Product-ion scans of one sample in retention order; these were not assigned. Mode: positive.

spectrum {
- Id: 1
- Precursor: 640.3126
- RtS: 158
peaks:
* 338.0300 = 2
* 339.0315 = 1
* 394.0970 = 2
* 395.0859 = 2
* 396.0888 = 1
* 471.1285 = 2
* 472.1376 = 2
* 526.1803 = 1
* 527.1902 = 6
* 528.1946 = 6
* 582.4000 = 1
* 583.2529 = 11
* 584.2513 = 33
* 640.3149 = 100
}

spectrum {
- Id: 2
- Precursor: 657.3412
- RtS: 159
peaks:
* 527.1863 = 4
* 528.1879 = 6
* 581.2452 = 5
* 582.2446 = 5
* 583.2524 = 11
* 584.2499 = 34
* 637.3040 = 11
* 638.3090 = 13
* 639.3143 = 4
* 640.3156 = 100
* 657.3360 = 28
}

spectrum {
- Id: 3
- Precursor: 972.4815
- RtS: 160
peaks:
* 581.2415 = 17
* 637.3068 = 100
* 638.3085 = 8
* 654.3325 = 29
* 655.3381 = 3
* 972.4822 = 20
}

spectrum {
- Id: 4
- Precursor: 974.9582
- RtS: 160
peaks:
* 525.1783 = 2
* 581.2426 = 17
* 582.2529 = 3
* 637.3055 = 100
* 638.3107 = 14
* 639.3113 = 5
* 654.3375 = 16
* 655.3405 = 3
* 656.3400 = 3
* 659.2850 = 86
* 660.2946 = 6
* 966.4517 = 2
* 966.8926 = 3
* 974.9603 = 70
}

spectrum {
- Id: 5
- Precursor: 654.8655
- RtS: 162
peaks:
* 337.0232 = 2
* 393.0853 = 2
* 525.1782 = 7
* 526.1800 = 7
* 581.2428 = 21
* 582.2451 = 33
* 637.3050 = 40
* 638.3085 = 100
}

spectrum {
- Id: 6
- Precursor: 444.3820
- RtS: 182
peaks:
* 59.0625 = 26
* 59.0776 = 3
* 184.0723 = 19
* 185.1180 = 16
* 309.2012 = 10
* 310.2135 = 26
* 315.1848 = 4
* 323.2280 = 35
* 324.2275 = 95
* 342.2406 = 7
* 381.3533 = 5
* 381.3726 = 17
* 384.2463 = 17
* 384.2604 = 8
* 384.2912 = 4
* 384.2985 = 6
* 409.3482 = 4
* 427.3179 = 12
* 427.3329 = 3
* 427.3610 = 5
* 427.3827 = 20
* 444.3854 = 100
}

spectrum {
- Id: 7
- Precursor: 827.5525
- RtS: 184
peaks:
* 184.0723 = 16
* 650.3823 = 2
* 663.4612 = 3
* 707.4636 = 4
* 709.4554 = 2
* 732.4629 = 10
* 767.4604 = 2
* 768.4647 = 2
* 791.5353 = 18
* 809.5450 = 70
* 810.5581 = 2
* 827.5508 = 100
}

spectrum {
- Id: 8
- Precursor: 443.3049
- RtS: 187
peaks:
* 309.2097 = 25
* 323.2250 = 100
* 341.2379 = 3
* 383.2479 = 19
}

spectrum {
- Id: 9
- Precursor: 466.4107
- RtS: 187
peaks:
* 89.0605 = 7
* 133.0859 = 5
* 177.1168 = 4
* 239.1515 = 13
* 323.2308 = 10
* 324.2145 = 6
* 324.2345 = 10
* 365.2708 = 3
* 403.3562 = 4
* 405.2302 = 11
* 406.2263 = 39
* 406.2779 = 4
* 430.3412 = 3
* 431.2646 = 13
* 431.3546 = 9
* 449.3863 = 100
* 466.4063 = 69
}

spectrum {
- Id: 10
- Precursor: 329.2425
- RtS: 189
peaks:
* 80.9740 = 3
* 83.0889 = 1
* 98.9842 = 45
* 174.9908 = 18
* 176.9870 = 7
* 250.9954 = 10
* 252.9975 = 18
* 270.1294 = 2
* 312.1460 = 7
* 329.2433 = 100
}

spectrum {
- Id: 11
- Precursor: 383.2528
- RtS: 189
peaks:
* 323.2253 = 100
* 383.2532 = 32
}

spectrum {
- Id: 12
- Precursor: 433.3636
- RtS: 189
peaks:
* 373.2906 = 16
* 415.3517 = 21
* 433.3638 = 100
}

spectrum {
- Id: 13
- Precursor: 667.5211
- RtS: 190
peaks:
* 309.2092 = 22
* 323.2241 = 13
* 327.2181 = 1
* 341.2303 = 1
* 383.2448 = 4
* 415.2752 = 1
* 607.4949 = 9
* 665.3585 = 1
* 667.5187 = 100
}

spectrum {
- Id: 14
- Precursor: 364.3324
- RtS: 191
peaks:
* 57.0719 = 2
* 71.0880 = 2
* 81.0697 = 4
* 95.0877 = 2
* 138.1347 = 4
* 253.2454 = 2
* 254.2551 = 7
* 255.2560 = 20
* 273.2595 = 2
* 323.2256 = 56
* 327.2832 = 8
* 328.2570 = 2
* 328.2907 = 3
* 329.2525 = 4
* 329.2946 = 100
* 329.3326 = 5
* 347.2506 = 5
* 347.3038 = 64
* 347.3411 = 3
* 364.3333 = 10
}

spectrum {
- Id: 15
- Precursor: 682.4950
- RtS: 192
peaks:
* 271.2567 = 1
* 324.1802 = 11
* 327.2857 = 7
* 338.1977 = 8
* 398.2376 = 6
* 412.2611 = 1
* 430.2495 = 8
* 608.4509 = 6
* 664.4824 = 23
* 682.4956 = 100
}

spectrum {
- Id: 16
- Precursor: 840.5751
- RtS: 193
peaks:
* 184.0712 = 14
* 712.5263 = 2
* 714.4673 = 2
* 720.4203 = 3
* 720.4558 = 7
* 780.4039 = 1
* 780.4459 = 5
* 780.4884 = 6
* 804.5486 = 48
* 822.5632 = 60
* 822.6191 = 3
* 840.5704 = 100
}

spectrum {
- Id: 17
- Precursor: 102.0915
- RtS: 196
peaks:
* 60.0476 = 100
* 60.0831 = 7
* 102.0931 = 64
}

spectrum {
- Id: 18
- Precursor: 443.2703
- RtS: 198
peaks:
* 130.9310 = 3
* 184.0701 = 3
* 262.9161 = 3
* 309.2105 = 42
* 309.2502 = 2
* 322.9013 = 3
* 322.9583 = 3
* 323.2236 = 100
* 325.0048 = 3
* 341.2447 = 2
* 382.9880 = 3
* 383.2433 = 19
* 383.2791 = 8
* 426.2426 = 3
* 426.2703 = 4
* 426.3053 = 4
* 443.2645 = 41
}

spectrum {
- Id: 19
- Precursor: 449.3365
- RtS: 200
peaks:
* 59.0638 = 79
* 184.0696 = 13
* 223.1253 = 2
* 290.8091 = 7
* 324.1571 = 3
* 366.2112 = 19
* 367.2995 = 22
* 407.2804 = 11
* 414.3292 = 24
* 447.2031 = 6
* 449.3333 = 100
}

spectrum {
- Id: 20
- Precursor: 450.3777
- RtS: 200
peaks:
* 59.0630 = 3
* 267.2607 = 2
* 341.3059 = 44
* 349.2408 = 18
* 349.2521 = 5
* 390.2613 = 2
* 415.3436 = 100
* 432.3449 = 5
* 433.2787 = 3
* 433.3169 = 8
* 433.3609 = 32
}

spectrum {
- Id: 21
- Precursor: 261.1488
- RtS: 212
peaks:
* 98.9756 = 100
* 99.0127 = 11
* 99.9776 = 24
* 131.0756 = 16
* 139.0050 = 13
* 139.9990 = 24
* 140.9856 = 23
* 141.0043 = 25
* 141.0435 = 10
* 158.9217 = 14
* 159.0000 = 24
* 159.0331 = 21
* 159.9991 = 35
* 160.0468 = 10
* 201.0602 = 12
* 201.1002 = 4
* 220.0512 = 12
}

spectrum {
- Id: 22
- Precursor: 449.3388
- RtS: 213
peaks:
* 59.0628 = 54
* 83.0512 = 2
* 124.9975 = 2
* 184.0818 = 1
* 279.2246 = 5
* 348.3327 = 2
* 366.1491 = 2
* 407.2616 = 3
* 414.3289 = 4
* 431.3562 = 2
* 431.3885 = 4
* 449.3383 = 100
}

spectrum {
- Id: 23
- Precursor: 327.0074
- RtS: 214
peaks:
* 80.9785 = 2
* 98.9836 = 100
* 152.0606 = 9
* 153.0739 = 3
* 168.0600 = 2
* 174.9909 = 41
* 215.0271 = 14
* 233.0336 = 4
* 251.0002 = 58
* 251.0524 = 6
* 268.1217 = 4
* 310.3084 = 19
* 327.0053 = 81
}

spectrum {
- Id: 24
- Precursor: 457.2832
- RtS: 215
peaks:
* 323.2256 = 100
* 397.2646 = 15
* 397.2943 = 6
* 457.2842 = 81
}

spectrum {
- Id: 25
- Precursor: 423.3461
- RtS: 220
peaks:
* 125.0581 = 1
* 184.0749 = 1
* 238.1044 = 1
* 322.1788 = 2
* 324.3282 = 1
* 364.2554 = 1
* 365.3206 = 21
* 378.1068 = 1
* 381.2909 = 1
* 382.3004 = 1
* 405.3589 = 2
* 405.3782 = 2
* 423.3431 = 100
}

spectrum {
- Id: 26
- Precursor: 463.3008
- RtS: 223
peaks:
* 73.0488 = 4
* 104.9934 = 2
* 329.2461 = 16
* 342.0121 = 15
* 342.0336 = 8
* 381.2976 = 100
* 389.2502 = 18
* 403.2740 = 18
* 403.2865 = 15
* 430.0654 = 2
* 430.0932 = 5
* 430.1064 = 7
* 446.1195 = 39
* 463.3036 = 49
}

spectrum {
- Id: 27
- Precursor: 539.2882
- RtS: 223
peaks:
* 405.2319 = 25
* 419.2637 = 3
* 479.2656 = 100
* 539.2908 = 30
}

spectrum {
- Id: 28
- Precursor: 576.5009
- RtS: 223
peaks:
* 93.0833 = 2
* 123.1154 = 2
* 145.0977 = 2
* 159.1215 = 3
* 161.1240 = 3
* 175.1436 = 3
* 205.1565 = 2
* 209.1587 = 5
* 223.1597 = 3
* 247.2455 = 2
* 279.2305 = 39
* 305.2441 = 4
* 307.2647 = 3
* 403.3668 = 2
* 447.3367 = 2
* 475.3793 = 2
* 523.4548 = 7
* 541.4620 = 30
* 559.3838 = 2
* 559.4088 = 3
* 559.4666 = 100
* 576.4925 = 64
}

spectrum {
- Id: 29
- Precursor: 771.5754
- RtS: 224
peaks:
* 184.0688 = 9
* 301.1379 = 2
* 411.9631 = 2
* 413.2656 = 100
* 413.3028 = 5
* 711.3740 = 2
* 753.5255 = 30
}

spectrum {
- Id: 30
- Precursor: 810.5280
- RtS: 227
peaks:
* 184.0726 = 3
* 627.4581 = 12
* 751.4545 = 14
* 807.9363 = 1
* 810.5255 = 100
}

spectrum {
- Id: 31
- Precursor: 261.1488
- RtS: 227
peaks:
* 83.0008 = 8
* 98.9756 = 100
* 99.9768 = 29
* 128.9523 = 9
* 139.9976 = 10
* 140.0077 = 8
* 141.0061 = 31
* 141.0413 = 20
* 159.0021 = 17
* 160.0360 = 17
* 201.0515 = 8
* 201.0575 = 22
* 201.0642 = 4
* 219.0978 = 12
* 219.8746 = 8
}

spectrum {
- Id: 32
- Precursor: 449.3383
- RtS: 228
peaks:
* 59.0627 = 73
* 154.0613 = 3
* 184.0687 = 4
* 196.0299 = 2
* 261.0887 = 2
* 347.1722 = 4
* 389.2319 = 2
* 431.4252 = 7
* 449.3424 = 100
}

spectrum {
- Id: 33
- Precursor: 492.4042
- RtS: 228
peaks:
* 60.0809 = 3
* 100.1164 = 3
* 102.1278 = 100
* 149.0253 = 3
* 251.0420 = 5
* 251.0488 = 3
* 307.1039 = 14
* 355.0215 = 4
* 363.1700 = 46
* 391.2855 = 3
* 419.2334 = 30
* 475.2940 = 54
* 492.4036 = 70
}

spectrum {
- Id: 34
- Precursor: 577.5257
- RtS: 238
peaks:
* 81.0694 = 2
* 123.1164 = 4
* 137.1332 = 2
* 174.1344 = 2
* 195.1364 = 3
* 279.2307 = 27
* 280.2364 = 28
* 376.3328 = 2
* 391.3548 = 8
* 413.2799 = 3
* 447.3554 = 2
* 448.3541 = 2
* 517.3309 = 2
* 524.4525 = 2
* 542.4633 = 14
* 559.4710 = 12
* 560.4748 = 100
}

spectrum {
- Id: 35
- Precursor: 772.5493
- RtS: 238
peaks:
* 184.0731 = 24
* 754.5342 = 86
* 772.5478 = 100
}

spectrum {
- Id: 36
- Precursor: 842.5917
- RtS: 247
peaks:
* 184.0726 = 17
* 674.4380 = 8
* 783.4569 = 2
* 806.5723 = 38
* 824.5739 = 66
* 842.5882 = 100
}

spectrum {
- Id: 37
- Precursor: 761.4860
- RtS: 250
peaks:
* 179.1060 = 4
* 184.0713 = 2
* 203.1435 = 2
* 219.1739 = 77
* 632.3420 = 2
* 688.3945 = 2
* 701.4061 = 3
* 743.5433 = 3
* 744.4617 = 8
* 761.4860 = 100
}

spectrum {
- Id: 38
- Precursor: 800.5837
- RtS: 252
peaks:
* 184.0727 = 22
* 392.2873 = 3
* 764.5558 = 5
* 782.5685 = 92
* 800.5735 = 100
}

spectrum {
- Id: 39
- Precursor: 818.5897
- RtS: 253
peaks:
* 184.0722 = 13
* 635.4661 = 3
* 759.4564 = 4
* 800.5797 = 19
* 815.9717 = 1
* 818.5887 = 100
}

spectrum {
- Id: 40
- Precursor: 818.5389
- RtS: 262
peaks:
* 184.0727 = 74
* 635.4618 = 7
* 678.4716 = 3
* 718.4993 = 6
* 759.4506 = 13
* 800.5812 = 100
* 815.9865 = 3
}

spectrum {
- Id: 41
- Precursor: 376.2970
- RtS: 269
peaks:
* 57.0882 = 1
* 95.0907 = 2
* 230.9420 = 3
* 255.9669 = 3
* 256.9649 = 10
* 267.2784 = 3
* 341.2728 = 9
* 341.3001 = 9
* 341.3262 = 5
* 359.3058 = 7
* 376.3009 = 100
}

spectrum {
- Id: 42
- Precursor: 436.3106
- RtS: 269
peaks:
* 98.9775 = 1
* 149.0228 = 12
* 167.0291 = 2
* 335.1573 = 2
* 374.2772 = 7
* 376.2924 = 50
* 391.2825 = 8
* 391.2974 = 1
* 391.3069 = 3
* 419.3206 = 9
* 436.3106 = 100
}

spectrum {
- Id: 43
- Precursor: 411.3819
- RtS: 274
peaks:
* 57.0733 = 4
* 67.0568 = 7
* 74.0577 = 1
* 74.0953 = 1
* 81.0673 = 1
* 81.0755 = 1
* 83.0870 = 1
* 109.1019 = 51
* 127.1136 = 15
* 151.1478 = 2
* 184.0917 = 1
* 267.2592 = 5
* 267.2801 = 2
* 338.3384 = 4
* 338.3600 = 1
* 393.3732 = 17
* 411.3863 = 100
}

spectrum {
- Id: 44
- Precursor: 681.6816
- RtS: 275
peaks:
* 223.0490 = 4
* 241.1920 = 2
* 279.1198 = 4
* 335.1790 = 6
* 344.3505 = 52
* 344.3760 = 3
* 453.1280 = 5
* 509.1861 = 31
* 565.2430 = 18
* 621.3106 = 100
* 621.3647 = 2
* 621.4101 = 8
* 622.3205 = 2
* 681.6907 = 12
}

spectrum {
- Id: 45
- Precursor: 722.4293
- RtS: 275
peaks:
* 101.1110 = 1
* 102.1292 = 16
* 433.1414 = 1
* 452.3963 = 1
* 509.1868 = 3
* 539.4504 = 1
* 565.2604 = 1
* 607.5651 = 2
* 621.3022 = 26
* 621.3674 = 2
* 722.4322 = 100
}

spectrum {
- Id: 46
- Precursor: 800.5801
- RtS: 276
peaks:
* 184.0725 = 20
* 782.5687 = 100
* 800.5777 = 67
}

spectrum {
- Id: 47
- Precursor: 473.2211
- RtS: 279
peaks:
* 147.0204 = 10
* 147.1155 = 3
* 165.0298 = 4
* 210.9930 = 3
* 229.0021 = 3
* 305.0344 = 4
* 361.0967 = 10
* 417.1598 = 100
* 473.2200 = 56
}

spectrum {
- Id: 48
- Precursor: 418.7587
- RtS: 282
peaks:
* 86.0980 = 3
* 163.0171 = 2
* 218.0589 = 2
* 293.1675 = 2
* 295.1952 = 4
* 341.1796 = 100
* 359.1889 = 13
* 401.3464 = 2
* 409.7526 = 6
* 418.7585 = 45
}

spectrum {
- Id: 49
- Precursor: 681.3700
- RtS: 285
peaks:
* 215.1423 = 2
* 223.0512 = 6
* 271.2055 = 7
* 279.1143 = 8
* 335.1770 = 11
* 397.0602 = 2
* 453.1221 = 13
* 509.1847 = 43
* 565.2466 = 42
* 621.3090 = 100
* 681.3698 = 4
}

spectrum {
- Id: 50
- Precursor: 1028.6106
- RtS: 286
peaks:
* 391.2870 = 2
* 509.1831 = 5
* 565.2488 = 8
* 621.3107 = 100
* 638.3340 = 32
* 1028.6052 = 10
}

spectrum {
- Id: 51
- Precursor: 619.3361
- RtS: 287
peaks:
* 602.3479 = 100
* 617.3109 = 34
}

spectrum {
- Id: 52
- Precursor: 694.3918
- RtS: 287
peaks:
* 74.0981 = 8
* 184.0733 = 2
* 223.0553 = 1
* 271.1998 = 1
* 279.1272 = 1
* 407.2611 = 1
* 453.1025 = 1
* 509.1748 = 2
* 509.1932 = 1
* 565.2313 = 2
* 565.2569 = 1
* 579.5319 = 21
* 621.3040 = 23
* 659.4319 = 1
* 694.3979 = 100
}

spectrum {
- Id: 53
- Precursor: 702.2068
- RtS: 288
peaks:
* 149.0488 = 2
* 184.0716 = 10
* 223.0625 = 7
* 223.0721 = 4
* 266.9955 = 11
* 267.0120 = 8
* 281.0498 = 24
* 297.0774 = 4
* 297.0958 = 6
* 315.0930 = 3
* 341.0200 = 31
* 355.0685 = 49
* 371.1031 = 54
* 429.0880 = 48
* 445.1266 = 31
* 463.1377 = 7
* 642.2814 = 9
* 643.2929 = 17
* 644.2990 = 83
* 667.1751 = 17
* 685.2117 = 3
* 702.2096 = 100
}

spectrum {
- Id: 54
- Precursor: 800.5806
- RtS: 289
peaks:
* 184.0727 = 21
* 782.5673 = 100
* 800.5770 = 69
}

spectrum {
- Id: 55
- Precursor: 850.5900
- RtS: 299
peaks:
* 184.0719 = 15
* 667.5204 = 3
* 791.5032 = 4
* 832.5818 = 96
* 850.5875 = 100
}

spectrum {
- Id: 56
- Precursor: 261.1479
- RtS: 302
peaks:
* 71.0515 = 5
* 98.9760 = 100
* 99.9780 = 27
* 113.0586 = 7
* 140.0026 = 29
* 140.9557 = 17
* 141.0038 = 25
* 141.0400 = 30
* 158.9928 = 11
* 159.0282 = 51
* 159.0701 = 13
* 159.9993 = 33
* 160.0153 = 10
* 160.0362 = 27
* 160.0446 = 11
* 201.0201 = 9
* 201.0585 = 11
* 201.0871 = 25
* 201.1184 = 7
* 202.1054 = 5
* 220.0922 = 5
* 244.1381 = 10
}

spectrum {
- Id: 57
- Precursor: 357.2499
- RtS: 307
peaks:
* 79.0762 = 3
* 118.9201 = 8
* 159.1232 = 3
* 162.9482 = 20
* 162.9651 = 3
* 184.0783 = 3
* 236.2397 = 26
* 238.1341 = 2
* 240.0438 = 2
* 340.3265 = 4
* 340.3644 = 7
* 348.2454 = 30
* 357.2503 = 100
}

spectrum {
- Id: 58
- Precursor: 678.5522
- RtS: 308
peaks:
* 125.0000 = 1
* 184.0721 = 26
* 185.0768 = 10
* 186.0773 = 10
* 187.0814 = 2
* 622.4645 = 1
* 660.5428 = 2
* 678.5505 = 100
}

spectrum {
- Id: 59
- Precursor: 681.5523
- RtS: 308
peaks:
* 280.2597 = 1
* 377.0993 = 1
* 468.4656 = 1
* 468.4863 = 1
* 474.4586 = 1
* 474.4844 = 1
* 492.4798 = 1
* 498.4834 = 16
* 583.2636 = 1
* 621.3012 = 1
* 622.4795 = 33
* 639.3141 = 2
* 681.5465 = 100
}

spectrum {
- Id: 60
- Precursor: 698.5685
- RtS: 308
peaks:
* 146.9810 = 2
* 514.4611 = 10
* 515.4625 = 58
* 638.4538 = 12
* 639.4561 = 100
* 696.2938 = 3
}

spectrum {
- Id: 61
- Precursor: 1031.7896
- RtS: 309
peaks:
* 664.9833 = 4
* 689.5503 = 1
* 694.5063 = 8
* 694.5388 = 2
* 697.5550 = 5
* 1031.7877 = 100
}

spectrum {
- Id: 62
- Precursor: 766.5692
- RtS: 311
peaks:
* 184.0714 = 22
* 201.1641 = 4
* 267.2118 = 6
* 313.2720 = 9
* 341.3081 = 10
* 359.2641 = 7
* 364.2718 = 6
* 369.3568 = 4
* 385.2768 = 8
* 390.2744 = 11
* 607.5117 = 7
* 607.5339 = 5
* 625.5264 = 78
* 681.5825 = 6
* 697.5421 = 15
* 707.3898 = 6
* 707.4912 = 5
* 723.5272 = 3
* 731.5639 = 4
* 737.0017 = 5
* 748.5336 = 100
* 749.4755 = 5
}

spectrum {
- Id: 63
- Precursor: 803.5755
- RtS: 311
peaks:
* 184.0728 = 18
* 185.0756 = 2
* 413.2661 = 5
* 785.5909 = 100
}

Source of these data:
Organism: Homo sapiens
Material: plasma
Dataset: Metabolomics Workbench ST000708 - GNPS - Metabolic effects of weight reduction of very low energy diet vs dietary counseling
